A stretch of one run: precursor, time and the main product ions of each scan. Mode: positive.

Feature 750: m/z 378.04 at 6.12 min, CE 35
{"masses": [280.36, 308.00, 308.97, 309.98, 310.95], "heights": [2, 4, 14, 100, 11]}

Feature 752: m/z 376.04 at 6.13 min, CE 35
{"masses": [307.93, 309.00, 357.66], "heights": [100, 14, 1]}

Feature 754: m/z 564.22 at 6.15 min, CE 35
{"masses": [237.02, 254.89, 255.89, 324.87, 384.69, 416.79, 465.33, 527.03], "heights": [1, 100, 2, 5, 1, 57, 2, 1]}

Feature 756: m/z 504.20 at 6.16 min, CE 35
{"masses": [148.00, 310.00, 357.06, 375.92, 399.04, 406.28], "heights": [100, 1, 1, 4, 2, 4]}

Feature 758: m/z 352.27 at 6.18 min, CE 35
{"masses": [103.99, 189.14, 207.12, 231.01, 249.03, 317.20, 335.16], "heights": [100, 2, 6, 1, 10, 1, 2]}

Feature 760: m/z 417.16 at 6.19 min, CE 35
{"masses": [145.14, 163.09, 254.89, 319.10, 320.10, 321.42, 323.88, 324.88, 326.06, 327.08, 397.06, 397.91, 399.02, 400.02], "heights": [4, 15, 100, 83, 16, 2, 1, 9, 12, 6, 1, 2, 1, 1]}

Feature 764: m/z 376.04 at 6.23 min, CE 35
{"masses": [307.97, 309.04, 357.76], "heights": [100, 14, 4]}

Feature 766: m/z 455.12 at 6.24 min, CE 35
{"masses": [195.14, 217.09, 287.99, 292.94, 338.96, 354.67, 356.79, 364.78, 373.58, 395.18, 419.05, 436.16, 436.99, 438.25], "heights": [52, 11, 8, 88, 9, 11, 100, 25, 12, 18, 34, 35, 35, 13]}

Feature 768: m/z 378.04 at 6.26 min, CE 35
{"masses": [217.15, 280.30, 281.14, 288.20, 307.98, 308.97, 309.91, 310.99], "heights": [1, 1, 1, 7, 4, 16, 100, 11]}

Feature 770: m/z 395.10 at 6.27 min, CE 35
{"masses": [146.08, 147.13, 148.76, 198.22, 233.05, 289.19, 297.01, 297.81, 298.71, 304.11, 305.09, 384.65], "heights": [80, 5, 1, 4, 4, 2, 100, 32, 1, 37, 27, 2]}

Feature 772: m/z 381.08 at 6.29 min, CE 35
{"masses": [217.20, 249.16, 283.06, 283.92, 290.06, 291.20, 311.87, 312.99, 314.08, 362.84], "heights": [2, 1, 6, 2, 24, 1, 100, 15, 10, 1]}

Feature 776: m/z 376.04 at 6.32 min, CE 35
{"masses": [307.92, 308.95, 357.91], "heights": [100, 11, 1]}

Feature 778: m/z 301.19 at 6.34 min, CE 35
{"masses": [196.18, 197.19, 201.19, 214.16, 240.27, 241.27, 257.12, 258.13, 259.29, 283.22, 284.24], "heights": [16, 2, 4, 8, 100, 14, 47, 43, 5, 3, 2]}

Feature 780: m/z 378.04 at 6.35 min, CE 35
{"masses": [281.09, 288.04, 307.98, 308.98, 309.90, 310.97], "heights": [2, 3, 5, 13, 100, 13]}

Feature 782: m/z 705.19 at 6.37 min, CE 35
{"masses": [543.16, 544.20], "heights": [100, 18]}

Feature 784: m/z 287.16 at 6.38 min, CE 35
{"masses": [144.11, 157.94, 184.17, 191.24, 198.16, 206.88, 241.03, 243.18, 250.98, 252.11, 268.88, 269.98, 277.36, 279.14], "heights": [4, 4, 10, 4, 13, 6, 5, 5, 75, 10, 100, 13, 4, 25]}

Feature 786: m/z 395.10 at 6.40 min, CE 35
{"masses": [146.08, 147.05, 198.33, 283.34, 290.22, 297.10, 297.88, 303.41, 304.22, 304.96, 314.71, 358.75, 377.25, 378.13], "heights": [100, 6, 9, 2, 3, 45, 11, 8, 19, 15, 3, 3, 10, 3]}

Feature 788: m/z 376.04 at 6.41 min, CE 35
{"masses": [307.96, 308.98, 357.77], "heights": [100, 12, 3]}

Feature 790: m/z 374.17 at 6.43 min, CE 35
{"masses": [195.03, 355.04, 356.20, 356.82, 357.85], "heights": [61, 1, 11, 100, 1]}

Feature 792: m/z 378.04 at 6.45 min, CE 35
{"masses": [288.13, 307.99, 308.98, 309.93, 310.91, 330.94], "heights": [2, 4, 16, 100, 14, 1]}

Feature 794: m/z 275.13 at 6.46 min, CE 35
{"masses": [95.08, 96.04, 113.10, 114.12, 115.12, 176.96, 200.11, 257.42], "heights": [12, 1, 100, 7, 2, 1, 1, 1]}

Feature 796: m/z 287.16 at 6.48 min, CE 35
{"masses": [158.21, 191.03, 200.16, 250.98, 251.93, 268.87, 269.95, 279.16], "heights": [2, 1, 10, 94, 13, 100, 11, 6]}

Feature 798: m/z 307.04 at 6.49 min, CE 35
{"masses": [134.08, 145.22, 146.14, 172.95, 175.11, 202.09, 243.96, 265.97, 270.15, 271.10, 280.01, 288.03, 289.00, 290.00], "heights": [4, 4, 12, 16, 4, 8, 18, 8, 7, 4, 23, 100, 47, 10]}

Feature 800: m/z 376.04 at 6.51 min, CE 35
{"masses": [307.94, 308.92, 330.51, 331.11, 357.78], "heights": [100, 13, 1, 1, 3]}

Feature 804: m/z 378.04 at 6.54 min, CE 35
{"masses": [235.31, 288.16, 307.99, 309.17, 310.00, 310.98, 330.91, 332.95], "heights": [1, 1, 5, 22, 100, 14, 5, 1]}

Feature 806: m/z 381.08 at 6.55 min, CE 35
{"masses": [201.03, 218.93, 311.30, 311.96, 312.94, 314.01, 334.09, 334.86], "heights": [2, 2, 5, 100, 12, 12, 2, 7]}

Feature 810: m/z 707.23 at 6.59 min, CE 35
{"masses": [365.05, 534.27, 535.17, 543.24], "heights": [100, 2, 1, 1]}

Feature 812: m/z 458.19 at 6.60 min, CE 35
{"masses": [203.14, 244.28, 278.09, 297.05, 322.22, 325.20, 337.07, 354.22, 366.70, 375.28, 383.16, 410.99, 439.11, 441.13], "heights": [11, 29, 7, 18, 30, 100, 8, 26, 17, 21, 13, 84, 25, 20]}

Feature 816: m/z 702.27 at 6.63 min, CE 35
{"masses": [227.19, 323.33, 324.88, 342.76, 359.16, 360.10, 379.13, 504.46, 522.18, 527.23, 529.61, 541.29, 621.06, 635.06], "heights": [14, 26, 15, 100, 19, 85, 36, 54, 41, 19, 16, 44, 15, 23]}

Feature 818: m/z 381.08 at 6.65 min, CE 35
{"masses": [201.05, 219.18, 311.90, 312.95, 313.97], "heights": [3, 3, 100, 14, 11]}

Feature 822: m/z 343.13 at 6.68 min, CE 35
{"masses": [127.08, 145.12, 162.96, 180.08, 181.07, 253.16, 258.70, 270.97, 274.17, 288.78, 289.83, 306.91, 324.87, 326.00], "heights": [2, 3, 6, 10, 1, 1, 4, 6, 3, 33, 4, 3, 100, 6]}

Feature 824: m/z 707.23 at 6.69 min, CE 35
{"masses": [362.62, 363.30, 365.12, 381.06, 525.12, 533.38, 534.23, 535.11, 543.09, 544.15, 545.24], "heights": [1, 2, 100, 1, 3, 3, 5, 2, 12, 2, 1]}

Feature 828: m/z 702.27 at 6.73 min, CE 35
{"masses": [325.02, 342.78, 359.85, 379.24, 380.16, 420.34, 489.61, 500.42, 509.23, 529.01, 531.11, 541.39, 635.00, 682.99], "heights": [25, 12, 40, 100, 26, 10, 14, 11, 64, 13, 41, 54, 15, 22]}

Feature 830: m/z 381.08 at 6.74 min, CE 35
{"masses": [201.05, 204.10, 219.12, 311.96, 312.88, 313.92], "heights": [6, 1, 5, 100, 14, 9]}

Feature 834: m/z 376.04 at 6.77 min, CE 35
{"masses": [294.19, 295.12, 307.91, 308.93], "heights": [2, 1, 100, 12]}

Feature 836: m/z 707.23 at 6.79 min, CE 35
{"masses": [365.12, 533.39, 534.19, 535.07, 543.14], "heights": [100, 3, 6, 2, 1]}

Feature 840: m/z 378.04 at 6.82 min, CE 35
{"masses": [129.15, 130.23, 143.20, 235.34, 307.99, 308.98, 309.93, 310.97], "heights": [2, 1, 3, 2, 6, 15, 100, 13]}

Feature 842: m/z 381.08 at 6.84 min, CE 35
{"masses": [201.06, 219.08, 300.10, 311.92, 312.95, 313.92], "heights": [2, 1, 2, 100, 14, 10]}

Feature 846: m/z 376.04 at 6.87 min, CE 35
{"masses": [307.92, 308.90], "heights": [100, 13]}

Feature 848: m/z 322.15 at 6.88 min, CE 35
{"masses": [96.01, 97.21, 114.07, 142.15, 143.12, 160.09, 161.13, 202.22, 240.53, 275.56, 276.26, 277.21, 304.26], "heights": [9, 1, 10, 31, 2, 100, 10, 1, 1, 1, 29, 4, 2]}

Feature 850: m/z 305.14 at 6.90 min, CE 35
{"masses": [95.05, 125.08, 143.05, 144.09], "heights": [1, 8, 100, 7]}

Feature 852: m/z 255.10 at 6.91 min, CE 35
{"masses": [123.07, 124.11, 125.64, 126.82], "heights": [100, 7, 1, 1]}

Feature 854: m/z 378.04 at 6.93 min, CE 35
{"masses": [130.13, 143.14, 235.22, 281.08, 308.04, 309.25, 309.97, 310.97], "heights": [1, 7, 5, 1, 8, 24, 100, 11]}

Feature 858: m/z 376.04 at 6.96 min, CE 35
{"masses": [308.00, 308.98], "heights": [100, 13]}

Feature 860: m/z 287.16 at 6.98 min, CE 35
{"masses": [144.14, 145.19, 148.74, 186.18, 191.06, 198.32, 207.11, 251.17, 267.94, 269.02, 278.15, 279.11], "heights": [100, 9, 1, 1, 1, 1, 3, 1, 1, 3, 4, 2]}

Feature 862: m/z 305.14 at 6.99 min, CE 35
{"masses": [95.03, 125.09, 143.09, 144.08], "heights": [2, 8, 100, 8]}

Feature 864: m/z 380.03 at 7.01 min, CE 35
{"masses": [130.16, 144.16, 145.17, 309.92, 310.93, 311.96, 313.04, 362.13], "heights": [1, 2, 1, 20, 40, 100, 15, 1]}

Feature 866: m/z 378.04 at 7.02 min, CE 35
{"masses": [144.18, 308.02, 309.13, 309.93, 311.00], "heights": [3, 6, 21, 100, 15]}

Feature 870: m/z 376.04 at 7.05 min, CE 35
{"masses": [307.97, 309.00], "heights": [100, 12]}

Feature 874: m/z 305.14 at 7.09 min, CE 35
{"masses": [95.08, 98.04, 125.11, 143.08, 144.13, 183.19, 230.15, 287.98], "heights": [1, 1, 8, 100, 7, 4, 1, 1]}

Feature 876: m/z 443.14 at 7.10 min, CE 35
{"masses": [233.10, 407.05], "heights": [100, 8]}

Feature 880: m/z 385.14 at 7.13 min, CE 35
{"masses": [193.09, 204.05, 222.09, 248.93, 278.98, 287.21, 320.36, 321.07, 338.86, 348.96, 366.04, 366.98, 368.02, 375.52], "heights": [7, 27, 32, 4, 4, 4, 10, 24, 4, 15, 49, 100, 8, 4]}

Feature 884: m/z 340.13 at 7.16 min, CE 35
{"masses": [156.99, 171.04, 174.91, 175.95, 188.94, 190.12, 269.02, 286.89, 287.97, 304.05, 304.80, 305.80, 321.99, 323.07], "heights": [7, 8, 64, 4, 31, 2, 2, 19, 3, 5, 25, 1, 100, 13]}

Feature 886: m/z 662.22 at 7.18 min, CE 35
{"masses": [287.01, 305.11, 322.54, 339.09, 415.12, 478.96, 498.70, 500.34, 511.07, 533.99, 642.16, 643.13, 643.99, 645.02], "heights": [35, 36, 21, 29, 32, 96, 33, 72, 100, 18, 25, 52, 23, 27]}

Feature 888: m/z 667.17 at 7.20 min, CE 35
{"masses": [229.12, 327.23, 344.09, 345.13, 524.96, 526.00, 542.98, 544.04], "heights": [1, 3, 20, 100, 2, 1, 2, 1]}

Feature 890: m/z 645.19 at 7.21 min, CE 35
{"masses": [304.26, 321.17, 322.13, 365.19, 396.13, 460.90, 483.03, 484.13, 494.98, 503.01, 540.32, 541.13, 626.36, 627.24], "heights": [8, 25, 49, 9, 16, 10, 100, 21, 10, 26, 8, 16, 7, 12]}

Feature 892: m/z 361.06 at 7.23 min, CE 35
{"masses": [199.07, 223.09, 256.70, 259.00, 270.15, 285.01, 286.15, 294.15, 324.21, 325.11, 341.98, 342.92, 343.69, 350.79], "heights": [65, 12, 11, 14, 100, 14, 35, 20, 46, 12, 21, 39, 13, 24]}

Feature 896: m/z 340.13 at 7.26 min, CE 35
{"masses": [157.08, 171.01, 174.85, 175.94, 177.11, 188.95, 190.05, 286.89, 288.13, 304.11, 304.78, 305.86, 322.05, 322.97], "heights": [6, 9, 52, 2, 2, 37, 3, 16, 2, 8, 27, 3, 100, 12]}

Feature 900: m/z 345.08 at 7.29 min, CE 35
{"masses": [153.07, 165.18, 182.06, 183.04, 211.13, 214.04, 229.17, 230.18, 241.15, 283.21, 299.04, 309.16, 327.06, 328.11], "heights": [3, 3, 32, 4, 6, 13, 33, 3, 2, 2, 2, 2, 100, 16]}

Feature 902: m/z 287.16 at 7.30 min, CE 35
{"masses": [141.08, 156.17, 168.96, 191.05, 192.10, 200.05, 213.14, 244.04, 250.98, 268.35, 269.06, 270.16, 277.55, 278.34], "heights": [11, 13, 13, 100, 62, 11, 12, 11, 22, 33, 85, 17, 14, 19]}

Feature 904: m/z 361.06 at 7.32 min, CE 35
{"masses": [199.04, 256.38, 264.12, 270.17, 285.03, 286.14, 315.14, 316.10, 324.64, 325.99, 342.75, 343.98, 350.79, 351.82], "heights": [29, 14, 18, 35, 24, 47, 13, 10, 71, 11, 100, 14, 27, 15]}

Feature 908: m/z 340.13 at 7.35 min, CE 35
{"masses": [157.11, 171.02, 174.92, 176.14, 189.03, 190.10, 279.05, 286.90, 299.02, 304.23, 304.85, 320.99, 322.06, 323.02], "heights": [7, 8, 52, 2, 34, 2, 3, 17, 4, 8, 26, 6, 100, 16]}

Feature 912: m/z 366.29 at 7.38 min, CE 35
{"masses": [173.04, 203.15, 249.08, 250.06, 349.10], "heights": [3, 3, 100, 5, 2]}

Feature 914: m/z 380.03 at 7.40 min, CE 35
{"masses": [130.25, 201.98, 219.08, 309.94, 310.96, 311.91, 312.90, 363.10], "heights": [1, 5, 41, 19, 39, 100, 12, 4]}

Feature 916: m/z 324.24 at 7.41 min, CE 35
{"masses": [118.11, 151.20, 207.11, 208.22, 255.99, 260.92, 263.03, 268.18, 269.22, 276.96, 278.97, 305.01, 307.07, 314.02], "heights": [43, 3, 100, 7, 4, 6, 4, 52, 8, 3, 13, 14, 3, 3]}

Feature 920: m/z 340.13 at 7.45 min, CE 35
{"masses": [157.04, 171.07, 174.99, 176.07, 188.94, 222.15, 286.99, 298.18, 299.04, 303.98, 304.79, 321.09, 322.07, 322.98], "heights": [7, 7, 66, 4, 36, 3, 16, 4, 10, 7, 28, 26, 100, 18]}

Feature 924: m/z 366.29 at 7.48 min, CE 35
{"masses": [173.02, 185.07, 203.16, 249.00, 250.06, 347.08], "heights": [2, 1, 2, 100, 4, 1]}

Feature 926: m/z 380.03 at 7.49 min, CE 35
{"masses": [130.28, 202.04, 219.10, 309.96, 310.94, 311.94, 313.04, 335.98, 363.13], "heights": [1, 5, 58, 18, 44, 100, 10, 2, 3]}

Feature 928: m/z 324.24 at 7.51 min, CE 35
{"masses": [118.03, 207.07, 208.11, 232.97, 260.99, 262.95, 268.20, 269.22, 276.91, 277.99, 278.99, 286.87, 304.91, 305.99], "heights": [49, 100, 8, 8, 24, 8, 58, 11, 11, 5, 25, 7, 25, 5]}

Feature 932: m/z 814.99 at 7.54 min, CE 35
{"masses": [242.14, 344.03, 346.06, 437.92, 439.04, 439.98, 441.01, 442.00, 455.47, 457.53, 531.96, 532.97, 534.07, 617.12], "heights": [10, 14, 18, 100, 19, 83, 13, 18, 12, 9, 17, 5, 14, 7]}

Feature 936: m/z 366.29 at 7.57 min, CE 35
{"masses": [173.13, 185.15, 203.06, 249.04, 250.05, 347.02, 348.20, 349.17], "heights": [3, 2, 4, 100, 4, 4, 2, 2]}

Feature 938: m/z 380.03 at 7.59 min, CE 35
{"masses": [175.12, 201.97, 219.11, 309.87, 310.93, 311.91, 312.90, 336.07, 363.05], "heights": [1, 4, 40, 15, 43, 100, 12, 2, 3]}

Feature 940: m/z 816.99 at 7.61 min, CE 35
{"masses": [242.21, 344.10, 346.09, 347.76, 437.99, 439.18, 440.02, 440.99, 441.98, 457.45, 531.94, 534.08, 536.06, 618.91], "heights": [8, 12, 16, 9, 48, 15, 100, 18, 38, 12, 7, 13, 5, 10]}

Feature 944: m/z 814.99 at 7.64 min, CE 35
{"masses": [242.07, 343.95, 346.10, 437.98, 439.26, 439.95, 440.93, 442.00, 455.12, 457.59, 531.93, 534.06, 616.95, 619.20], "heights": [9, 17, 12, 100, 22, 76, 8, 18, 5, 10, 18, 15, 6, 7]}

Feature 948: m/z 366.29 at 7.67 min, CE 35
{"masses": [173.05, 185.04, 203.17, 249.00, 250.13, 299.13, 321.10, 325.05, 347.05, 348.18, 349.00], "heights": [3, 5, 7, 100, 2, 1, 1, 2, 5, 1, 3]}

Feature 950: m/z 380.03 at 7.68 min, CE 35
{"masses": [130.14, 202.08, 219.10, 309.94, 310.94, 311.92, 312.90, 336.01, 363.23], "heights": [2, 4, 29, 17, 45, 100, 15, 2, 2]}

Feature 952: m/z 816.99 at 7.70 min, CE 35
{"masses": [242.06, 343.99, 345.98, 347.88, 437.96, 439.07, 440.00, 440.99, 441.96, 457.67, 531.94, 533.94, 536.06, 618.97], "heights": [7, 10, 22, 6, 42, 15, 100, 19, 42, 9, 6, 18, 5, 8]}

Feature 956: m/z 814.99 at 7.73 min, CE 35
{"masses": [242.06, 343.94, 346.02, 438.01, 438.98, 439.95, 440.96, 441.89, 455.68, 456.89, 531.91, 534.04, 617.02, 619.00], "heights": [8, 15, 19, 91, 11, 100, 9, 19, 6, 7, 14, 13, 6, 8]}

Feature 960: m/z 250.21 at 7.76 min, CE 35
{"masses": [101.02, 114.97, 116.06, 117.10, 133.17, 154.10, 173.03, 174.04, 174.99, 182.97, 191.01, 204.56, 231.01, 232.13], "heights": [5, 33, 4, 13, 2, 13, 100, 11, 8, 2, 1, 2, 8, 2]}

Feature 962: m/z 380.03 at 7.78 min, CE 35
{"masses": [130.21, 202.14, 219.04, 277.12, 309.97, 311.01, 311.98, 313.00, 363.10], "heights": [2, 2, 21, 1, 21, 39, 100, 12, 2]}

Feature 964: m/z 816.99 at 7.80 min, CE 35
{"masses": [242.03, 343.89, 346.07, 437.94, 439.21, 439.97, 441.12, 441.98, 455.43, 457.65, 532.02, 533.89, 536.04, 619.00], "heights": [6, 10, 18, 37, 13, 100, 20, 43, 6, 8, 6, 17, 5, 6]}

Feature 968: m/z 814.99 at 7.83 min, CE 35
{"masses": [242.20, 343.88, 345.93, 437.97, 438.96, 439.97, 441.02, 441.97, 455.42, 457.53, 531.84, 534.02, 617.04, 619.08], "heights": [7, 20, 16, 93, 15, 100, 10, 18, 9, 8, 14, 12, 6, 4]}

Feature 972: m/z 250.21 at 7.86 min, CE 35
{"masses": [101.01, 115.02, 115.99, 117.04, 133.05, 153.98, 164.74, 173.01, 174.08, 175.14, 191.18, 204.90, 207.91, 230.90], "heights": [4, 29, 4, 11, 1, 8, 1, 100, 11, 9, 2, 3, 1, 5]}

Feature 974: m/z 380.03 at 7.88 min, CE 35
{"masses": [130.22, 202.12, 219.06, 276.88, 309.94, 311.02, 311.99, 313.00, 363.05], "heights": [1, 2, 16, 2, 19, 41, 100, 12, 2]}

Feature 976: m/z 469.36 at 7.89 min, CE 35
{"masses": [237.17, 297.13, 335.01, 365.05, 372.14, 425.05, 426.93, 431.97, 433.23, 434.09, 449.00, 449.86, 450.90, 451.97], "heights": [33, 49, 100, 31, 27, 32, 31, 79, 34, 46, 30, 32, 77, 31]}

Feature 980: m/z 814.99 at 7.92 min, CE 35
{"masses": [242.10, 342.03, 343.92, 345.98, 437.99, 438.97, 440.01, 441.07, 441.97, 455.46, 457.57, 531.89, 532.98, 534.02], "heights": [10, 7, 16, 17, 100, 16, 96, 12, 19, 14, 8, 13, 6, 12]}

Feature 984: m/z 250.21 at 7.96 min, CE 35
{"masses": [101.03, 114.98, 116.13, 117.07, 133.08, 154.02, 162.94, 172.96, 174.02, 175.05, 204.78, 206.78, 207.96, 231.00], "heights": [7, 33, 3, 11, 2, 6, 2, 100, 12, 6, 4, 2, 3, 6]}

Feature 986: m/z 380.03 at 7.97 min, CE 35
{"masses": [130.25, 202.07, 219.11, 276.96, 309.93, 310.93, 311.91, 312.99], "heights": [1, 1, 14, 2, 21, 39, 100, 14]}

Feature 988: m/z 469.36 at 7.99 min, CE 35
{"masses": [235.12, 237.12, 297.12, 335.03, 364.88, 365.93, 371.02, 427.71, 428.86, 431.99, 433.03, 434.05, 450.00, 450.92], "heights": [55, 36, 44, 100, 61, 32, 36, 33, 63, 58, 33, 69, 41, 61]}

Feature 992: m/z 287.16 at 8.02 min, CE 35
{"masses": [182.09, 191.16, 199.32, 240.04, 240.98, 241.99, 245.03, 246.21, 247.06, 251.00, 265.01, 269.01, 277.66, 278.93], "heights": [19, 49, 23, 21, 52, 28, 42, 16, 51, 25, 16, 100, 17, 16]}

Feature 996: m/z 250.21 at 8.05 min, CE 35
{"masses": [101.06, 114.97, 116.01, 117.01, 133.09, 154.08, 172.42, 173.04, 174.03, 175.04, 204.67, 206.21, 207.95, 230.87], "heights": [5, 36, 2, 13, 1, 3, 6, 100, 12, 9, 3, 2, 3, 5]}

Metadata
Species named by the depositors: Lotus japonicus
Mass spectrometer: LTQ-FT (Thermo Fisher Scientific)
Sample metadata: ecotype: B-129; tissue: stem; organism: Lotus japonicus
Title: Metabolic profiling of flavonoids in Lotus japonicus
